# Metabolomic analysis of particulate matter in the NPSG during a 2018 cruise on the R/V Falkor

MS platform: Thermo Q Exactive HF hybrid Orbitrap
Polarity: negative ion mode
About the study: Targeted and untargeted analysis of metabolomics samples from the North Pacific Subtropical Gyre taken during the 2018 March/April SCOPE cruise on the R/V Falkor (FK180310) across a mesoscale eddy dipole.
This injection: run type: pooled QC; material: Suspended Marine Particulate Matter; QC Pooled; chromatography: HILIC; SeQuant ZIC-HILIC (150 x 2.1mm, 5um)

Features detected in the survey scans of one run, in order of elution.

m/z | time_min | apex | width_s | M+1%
108.936 | 9.51 | 5.2e5 | 17 | -
110.933 | 9.51 | 2.1e5 | 11 | -
166.927 | 9.51 | 2.1e5 | 11 | -
96.953 | 9.51 | 1.3e5 | 13 | -
101.959 | 9.51 | 9.0e4 | 4 | -
152.947 | 9.52 | 4.3e5 | 8 | 20
171.831 | 9.52 | 1.8e5 | 6 | -
197.808 | 9.52 | 1.8e5 | 6 | -
195.811 | 9.52 | 1.7e5 | 4 | -
74.961 | 9.52 | 1.7e5 | 14 | -
151.951 | 9.52 | 1.3e5 | 12 | -
168.925 | 9.52 | 1.1e5 | 13 | -
208.941 | 9.52 | 1.0e5 | 8 | -
174.828 | 9.52 | 9.8e4 | 6 | -
160.841 | 9.52 | 9.3e4 | 13 | -
199.805 | 9.52 | 8.6e4 | 4 | -
137.035 | 9.52 | 6.7e4 | 10 | -
170.833 | 9.54 | 4.7e5 | 5 | -
169.833 | 9.54 | 4.5e5 | 6 | -
167.836 | 9.54 | 3.6e5 | 6 | -
136.862 | 9.54 | 3.1e5 | 28 | -
172.830 | 9.54 | 2.8e5 | 6 | -
168.836 | 9.54 | 2.7e5 | 6 | -
138.859 | 9.54 | 7.8e4 | 5 | -
60.967 | 9.55 | 3.2e5 | 15 | -
61.017 | 9.55 | 3.0e5 | 31 | -
90.009 | 9.55 | 1.8e5 | 10 | -
138.019 | 9.55 | 9.8e4 | 25 | -
172.062 | 9.55 | 9.2e4 | 10 | -
61.009 | 9.55 | 8.6e4 | 8 | -
241.109 | 9.55 | 6.8e4 | 7 | -
142.916 | 9.55 | 6.4e4 | 11 | -
60.870 | 9.57 | 3.1e5 | 17 | -
125.899 | 9.57 | 2.2e5 | 5 | -
61.027 | 9.57 | 1.5e5 | 7 | -
257.940 | 9.57 | 1.3e5 | 48 | -
273.099 | 9.57 | 1.3e5 | 9 | -
135.982 | 9.57 | 1.0e5 | 26 | -
88.039 | 9.57 | 6.2e4 | 11 | -
206.075 | 9.58 | 1.9e5 | 26 | -
